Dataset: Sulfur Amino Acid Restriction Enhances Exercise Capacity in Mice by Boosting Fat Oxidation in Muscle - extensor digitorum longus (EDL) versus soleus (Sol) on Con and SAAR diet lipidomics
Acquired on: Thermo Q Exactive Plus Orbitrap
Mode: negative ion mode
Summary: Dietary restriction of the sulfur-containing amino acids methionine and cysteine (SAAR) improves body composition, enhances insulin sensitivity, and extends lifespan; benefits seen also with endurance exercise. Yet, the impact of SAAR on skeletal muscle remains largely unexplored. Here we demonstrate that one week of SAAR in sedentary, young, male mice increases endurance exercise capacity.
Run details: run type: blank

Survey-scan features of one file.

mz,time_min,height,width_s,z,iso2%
217.850,13.38,6.8e4,223,-,-
337.311,13.40,7.0e5,10,1,-
670.574,13.40,9.4e4,11,1,-
643.556,13.40,6.3e4,13,1,47
381.374,13.42,7.9e4,29,1,-
549.525,13.45,2.2e5,11,1,-
223.028,13.45,1.5e5,13,-,-
383.353,13.57,9.3e4,19,1,-
744.592,13.62,1.6e5,84,-,-
700.325,13.64,3.3e5,10,1,-
757.647,13.69,1.8e5,13,1,-
733.602,13.69,1.1e5,11,1,-
425.364,13.78,1.4e5,14,1,-
325.311,13.78,1.2e5,24,1,-
775.642,13.78,6.3e4,10,-,-
997.868,13.85,2.9e5,11,1,37
786.302,13.88,9.0e4,31,1,-
679.625,13.92,6.3e4,28,1,-
409.311,13.92,6.3e4,10,-,-
692.324,13.95,1.8e5,11,1,-
751.694,14.00,2.2e5,11,1,15
754.669,14.00,2.2e5,11,1,-
851.656,14.00,7.9e4,14,1,-
729.648,14.00,6.0e4,13,1,-
239.060,14.02,6.5e4,9,-,-
223.028,14.04,2.0e5,11,-,-
771.662,14.09,1.3e6,13,1,16
774.637,14.09,1.3e6,13,1,12
871.624,14.09,3.9e5,13,1,22
749.616,14.09,3.4e5,14,1,10
439.379,14.09,6.9e4,20,1,-
700.325,14.14,9.2e5,10,1,7
658.239,14.14,1.1e5,11,1,42
685.258,14.14,9.8e4,11,1,-
703.300,14.14,7.1e4,9,-,-
682.284,14.14,6.6e4,11,-,-
663.569,14.26,3.1e5,13,1,13
409.405,14.26,9.6e4,20,1,-
621.583,14.26,9.4e4,11,1,-
339.327,14.33,6.0e5,11,1,-
804.293,14.33,1.8e5,11,1,-
591.573,14.40,1.7e5,10,1,-
689.584,14.47,1.2e5,13,1,-
365.343,14.47,5.9e4,17,-,-
423.421,14.52,7.3e4,37,1,-
223.028,14.54,1.8e5,13,-,-
718.316,14.59,9.9e5,9,1,7
694.271,14.59,3.3e5,9,1,37
721.291,14.59,7.9e4,9,-,-
817.308,14.61,2.7e5,37,-,-
790.289,14.66,8.2e4,26,1,36
814.334,14.71,7.8e5,30,1,-
453.395,14.76,8.8e4,13,1,-
353.343,14.83,2.9e5,13,1,-
720.356,14.85,3.1e5,11,1,9
723.330,14.85,6.0e4,11,-,-
713.290,15.04,4.8e5,11,1,7
686.271,15.04,4.1e5,11,1,37
710.315,15.06,3.5e5,11,1,9
747.544,15.09,7.5e4,38,1,-
690.962,15.09,6.2e4,382,-,-
595.542,15.11,3.5e6,11,1,9
598.517,15.11,1.8e6,13,1,9
571.498,15.11,1.2e6,11,1,29
695.505,15.11,4.0e5,11,1,13
581.527,15.11,1.2e5,11,1,-
535.522,15.11,7.2e4,10,1,-
832.324,15.14,3.4e6,11,1,6
808.280,15.14,9.0e5,11,1,35
835.299,15.14,6.6e5,11,1,8
818.309,15.14,1.1e5,17,1,-
663.630,15.14,6.9e4,17,1,-
451.452,15.25,9.6e4,34,1,-
633.620,15.28,1.6e5,11,1,-
367.358,15.33,1.5e6,10,1,4
449.361,15.33,8.3e4,10,-,-
530.197,15.33,7.3e4,11,-,-
528.200,15.33,6.7e4,11,-,-
664.310,15.40,6.7e4,11,-,-
655.593,15.42,7.4e4,11,1,-
621.475,15.42,6.6e4,10,-,-
679.637,15.44,2.3e5,13,1,-
682.611,15.44,1.5e5,10,1,-
752.534,15.44,9.5e4,26,-,-
749.558,15.47,4.5e5,35,1,-
677.435,15.49,1.1e5,10,1,-
725.514,15.49,9.8e4,26,1,38
605.479,15.49,6.5e4,11,-,-
935.292,15.54,7.9e4,13,1,-
932.318,15.56,3.1e5,13,1,9
908.274,15.56,9.0e4,14,1,-
699.604,15.59,1.1e6,13,1,-
702.580,15.59,8.0e5,11,1,13
675.561,15.59,3.7e5,11,1,34
799.566,15.59,3.3e5,13,1,19
751.362,15.68,9.7e4,10,1,-
481.426,15.68,8.8e4,18,1,-
748.387,15.70,5.0e5,13,1,11
705.652,15.70,6.6e4,11,-,-
997.856,15.75,1.2e5,13,1,30
381.374,15.78,6.3e5,23,1,5
725.559,15.80,4.4e5,28,1,15
223.028,15.82,1.4e5,16,-,-
725.620,15.85,3.3e5,16,-,-
728.595,15.85,2.0e5,16,1,-
701.577,15.85,1.0e5,17,-,-
838.309,15.85,5.9e4,13,-,-
741.320,15.87,1.4e6,11,1,9
738.346,15.87,1.3e6,10,1,8
714.302,15.87,9.3e5,11,1,38
465.468,15.87,8.1e4,43,-,-
705.678,15.87,7.9e4,13,-,-
751.574,15.89,1.6e6,33,1,-
728.534,15.89,1.9e5,33,-,-
563.551,15.89,1.1e5,10,-,-
701.515,15.89,7.8e4,27,1,-
623.574,15.92,5.0e6,11,1,9
626.548,15.92,1.9e6,11,1,8
599.529,15.92,1.2e6,11,1,32
609.559,15.92,1.3e5,14,1,-
755.551,15.92,1.1e5,34,-,-
723.536,15.94,4.6e5,13,1,-
754.548,15.99,2.4e5,30,-,-
727.530,16.01,2.6e5,31,-,-
675.667,16.01,1.3e5,14,1,-
729.529,16.01,1.1e5,30,-,-
695.547,16.03,8.0e4,14,-,-
710.643,16.13,5.7e5,13,1,14
493.499,16.13,1.0e5,40,-,-
692.342,16.13,8.8e4,13,-,-
707.668,16.15,1.0e6,13,1,14
683.624,16.15,2.9e5,11,1,33
807.631,16.18,2.0e5,20,1,-
395.389,16.20,1.1e6,11,1,4
997.855,16.20,2.3e5,14,1,23
973.810,16.20,1.2e5,11,1,65
727.637,16.27,6.2e6,13,1,13
730.611,16.27,3.1e6,13,1,13
827.597,16.27,1.2e6,13,1,21
923.854,16.27,7.4e4,11,1,-
979.790,16.27,6.1e4,14,1,-
703.592,16.29,1.5e6,13,1,33
713.621,16.29,1.5e5,14,1,-
700.618,16.34,1.2e5,52,-,-
627.521,16.34,7.4e4,13,-,-
779.392,16.41,1.2e5,13,1,-
776.418,16.44,6.8e5,13,1,10
747.722,16.51,6.5e4,17,1,-
653.537,16.53,8.0e4,14,-,-
377.086,16.55,1.1e5,257,-,-
727.573,16.55,6.9e4,16,-,-
754.592,16.58,8.2e4,30,-,-
766.377,16.60,3.0e6,11,1,9
769.351,16.60,2.6e6,11,1,9
742.333,16.60,1.5e6,11,1,38
409.405,16.60,2.9e5,17,1,-
866.339,16.60,1.3e5,11,1,-
962.596,16.60,7.6e4,13,-,-
651.605,16.62,2.2e6,13,1,11
654.579,16.62,6.5e5,13,1,11
627.561,16.65,4.4e5,11,1,32
717.713,16.67,1.5e5,16,1,-
981.873,16.67,1.1e5,13,1,-
679.553,16.67,9.5e4,16,1,-
637.590,16.67,5.9e4,14,-,-
507.515,16.70,8.3e4,44,-,-
735.695,16.79,8.7e4,8,1,-
720.375,16.81,7.7e4,10,-,-
755.668,16.91,6.7e5,13,1,14
758.644,16.91,2.7e5,13,-,-
855.630,16.91,1.1e5,13,1,-
423.421,16.98,6.1e5,13,1,6
449.436,17.00,8.5e4,13,-,-
655.552,17.03,1.3e5,14,1,-
529.462,17.05,1.4e5,10,1,-
789.770,17.07,6.7e4,20,1,-
804.449,17.10,7.1e5,13,1,10
807.423,17.10,1.0e5,11,1,-
990.627,17.24,1.4e5,13,1,-
856.424,17.24,6.4e4,10,-,-
794.408,17.26,5.7e6,11,1,11
797.383,17.26,3.4e6,13,1,9
770.364,17.26,1.7e6,13,1,40
894.370,17.26,2.4e5,13,1,23
780.393,17.26,6.7e4,13,-,-
759.758,17.28,1.6e5,14,1,-
679.637,17.28,1.3e5,18,1,-
535.546,17.28,1.1e5,41,-,-
437.436,17.33,1.7e5,16,1,-
748.407,17.43,9.7e4,7,-,-
549.561,17.43,9.1e4,47,-,-
744.593,17.50,8.9e4,16,-,-
683.582,17.61,2.0e5,11,1,-
477.468,17.66,1.3e5,14,1,-
835.454,17.66,6.8e4,11,-,-
832.480,17.68,6.2e5,11,1,14
451.452,17.68,4.5e5,14,1,-
754.695,17.78,1.4e5,11,1,-
710.669,17.78,8.1e4,10,-,-
822.440,17.83,7.9e6,13,1,12
825.413,17.83,3.3e6,13,1,11
798.395,17.83,1.7e6,13,1,37
922.401,17.83,3.0e5,13,1,26
801.807,17.83,1.5e5,18,1,-
808.424,17.83,9.4e4,15,1,-
578.596,17.85,6.2e4,35,-,-
421.204,17.94,7.2e4,323,-,-
577.593,17.97,1.2e5,27,-,-
389.273,17.97,7.4e4,11,-,-
465.467,17.99,1.1e5,21,1,-
768.710,17.99,9.8e4,11,1,-
798.719,17.99,8.0e4,10,1,-
862.444,17.99,6.0e4,240,-,-
591.608,18.04,1.1e5,41,-,-
553.875,18.11,8.9e4,362,-,-
736.680,18.13,7.8e4,7,-,-
860.513,18.20,4.8e5,11,1,15
981.859,18.22,2.2e5,13,1,-
782.724,18.22,1.8e5,14,1,-
738.698,18.25,1.4e5,13,-,-
263.852,18.25,6.5e4,291,-,-
780.708,18.27,5.9e4,10,-,-
479.483,18.29,3.5e5,13,1,-
843.854,18.29,1.2e5,20,1,-
817.583,18.32,5.9e4,59,-,-
853.445,18.34,2.7e6,13,1,12
850.471,18.36,8.2e6,13,1,13
826.425,18.36,1.2e6,13,1,39
950.432,18.36,3.7e5,13,1,21
836.456,18.36,1.1e5,11,1,-
620.643,18.39,6.1e4,37,-,-
283.112,18.39,6.1e4,73,-,-
219.855,18.43,6.8e4,75,-,-
619.640,18.46,1.2e5,41,-,-
760.279,18.46,6.6e4,8,-,-
796.739,18.48,1.1e5,15,1,-
950.768,18.48,6.0e4,70,-,-
989.922,18.50,1.1e5,13,1,-
752.717,18.50,8.9e4,10,-,-
493.499,18.55,9.8e4,28,-,-
764.713,18.55,7.8e4,11,-,-
633.656,18.58,1.1e5,39,-,-
742.666,18.58,6.5e4,14,-,-
985.841,18.62,8.1e4,8,1,-
971.875,18.62,6.3e4,41,1,-
634.659,18.65,6.1e4,34,-,-
982.773,18.67,6.8e4,153,-,-
888.542,18.69,3.0e5,11,1,14
810.756,18.72,1.9e5,14,1,-
766.729,18.72,1.7e5,11,1,-
885.901,18.72,1.1e5,22,1,-
794.543,18.72,6.0e4,59,-,-
667.600,18.74,6.1e4,69,-,-
283.110,18.76,7.7e4,31,-,-
854.457,18.81,6.9e5,13,1,41
864.488,18.81,7.8e4,17,-,-
878.502,18.83,6.8e6,13,1,14
881.475,18.83,1.6e6,11,1,12
507.514,18.83,3.0e5,11,1,-
978.463,18.83,2.9e5,11,1,23
283.417,18.83,7.2e4,39,-,-
744.280,18.88,7.3e4,11,-,-
780.745,18.90,1.3e5,11,1,-
661.687,18.90,1.2e5,39,1,-
824.771,18.90,9.4e4,10,-,-
720.355,18.93,6.2e4,11,-,-
941.856,18.93,6.0e4,90,-,-
729.677,18.95,1.2e5,7,-,-
792.744,18.97,7.2e4,11,-,-
791.636,18.97,6.4e4,173,-,-
760.279,19.00,1.0e5,11,-,-
734.569,19.02,7.1e4,156,-,-
675.703,19.07,1.1e5,38,1,-
927.946,19.07,1.0e5,17,1,-
521.530,19.07,7.6e4,28,-,-
803.631,19.07,6.0e4,35,-,-
916.573,19.09,1.5e5,11,1,-
794.760,19.11,1.9e5,11,1,-
966.869,19.11,8.6e4,17,-,-
761.296,19.11,7.8e4,13,-,-
283.118,19.11,6.6e4,13,-,-
838.786,19.14,1.1e5,13,-,-
759.966,19.14,8.1e4,46,-,-
283.114,19.14,7.3e4,32,-,-
655.943,19.14,6.7e4,261,-,-
748.387,19.14,6.5e4,187,-,-
283.415,19.16,7.9e4,32,-,-
631.470,19.16,6.1e4,45,-,-
987.786,19.18,1.7e5,17,1,-
949.765,19.18,7.3e4,188,-,-
341.206,19.18,5.9e4,104,-,-
906.533,19.25,4.2e6,13,1,15
909.505,19.25,7.3e5,11,1,15
882.488,19.25,3.5e5,11,1,38
989.755,19.25,8.2e4,11,1,-
535.546,19.30,1.2e5,14,1,-
977.795,19.30,7.2e4,178,-,-
744.292,19.30,7.1e4,35,-,-
255.366,19.30,6.5e4,36,-,-
963.785,19.32,1.0e5,17,-,-
455.203,19.32,6.7e4,7,-,-
808.775,19.35,9.4e4,14,1,-
761.311,19.35,7.8e4,35,-,-
277.144,19.37,7.4e4,76,-,-
820.776,19.37,6.6e4,10,-,-
425.364,19.37,6.3e4,124,-,-
742.986,19.39,8.6e4,31,-,-
283.110,19.39,7.8e4,28,-,-
703.734,19.42,1.3e5,31,1,-
760.311,19.44,1.3e5,42,-,-
267.144,19.44,6.2e4,108,-,-
989.802,19.46,3.8e5,15,1,-
759.957,19.46,9.7e4,14,-,-
549.561,19.46,9.1e4,25,-,-
255.103,19.46,8.8e4,140,-,-
822.791,19.49,1.5e5,10,1,-
991.767,19.49,1.4e5,15,1,-
684.599,19.49,1.2e5,34,-,-
726.672,19.49,6.6e4,18,-,-
447.224,19.49,6.1e4,29,-,-
383.317,19.51,6.1e4,27,-,-
717.749,19.53,1.1e5,32,1,-
858.598,19.56,7.4e4,143,-,-
944.605,19.56,7.1e4,8,-,-
302.928,19.56,5.9e4,39,-,-
937.534,19.63,2.2e5,8,1,-
934.564,19.65,2.2e6,11,1,15
213.186,19.67,6.8e4,94,-,-
256.822,19.67,6.3e4,65,-,-
911.522,19.67,5.9e4,7,-,-
325.165,19.70,7.5e4,73,-,-
805.647,19.70,6.9e4,84,-,-
445.244,19.72,7.0e4,52,-,-
231.087,19.72,6.7e4,24,-,-
760.311,19.74,1.5e5,35,-,-
283.114,19.74,7.2e4,14,-,-
994.792,19.77,6.6e4,135,-,-
745.780,19.82,9.0e4,44,1,-
992.816,19.82,6.4e4,80,-,-
255.361,19.84,6.5e4,11,-,-
270.252,19.86,5.8e4,90,-,-
760.298,19.96,2.0e5,46,-,-
313.175,19.96,7.7e4,35,-,-
719.616,19.96,6.3e4,31,-,-
758.973,19.98,1.7e5,46,-,-
338.687,19.98,7.7e4,105,-,-
299.114,19.98,6.4e4,62,-,-
680.638,19.98,6.3e4,63,-,-
754.582,19.98,6.1e4,32,-,-
758.961,20.00,2.0e5,35,1,-
742.986,20.00,9.2e4,35,-,-
435.928,20.03,5.9e4,13,-,-
998.861,20.05,6.9e4,39,-,-
453.395,20.05,6.6e4,29,-,-
962.596,20.07,8.4e5,11,1,18
298.247,20.07,6.5e4,131,-,-
355.112,20.07,6.2e4,25,-,-
965.567,20.10,8.6e4,8,-,-
341.206,20.21,6.1e4,14,-,-
492.144,20.26,5.9e4,43,-,-
302.928,20.28,6.3e4,24,-,-
414.159,20.28,6.3e4,52,-,-
438.177,20.28,5.9e4,28,-,-
255.124,20.31,8.0e4,77,-,-
758.955,20.33,2.0e5,22,-,-
742.980,20.33,9.7e4,22,-,-
787.828,20.33,7.3e4,42,-,-
744.280,20.35,9.3e4,43,-,-
447.223,20.35,6.7e4,63,-,-
256.822,20.35,6.1e4,31,-,-
801.842,20.40,6.6e4,41,-,-
680.637,20.42,6.4e4,7,-,-
234.158,20.47,5.9e4,25,-,-
747.645,20.49,5.9e4,36,-,-
990.627,20.54,3.3e5,13,1,14
766.613,20.54,6.6e4,72,-,-
257.176,20.54,6.4e4,15,-,-
241.181,20.56,6.7e4,116,-,-
259.155,20.59,6.0e4,97,-,-
283.114,20.63,6.9e4,15,-,-
761.311,20.68,9.3e4,67,-,-
760.306,20.75,1.8e5,15,-,-
744.291,20.80,7.8e4,27,-,-
758.945,20.82,1.8e5,25,-,-
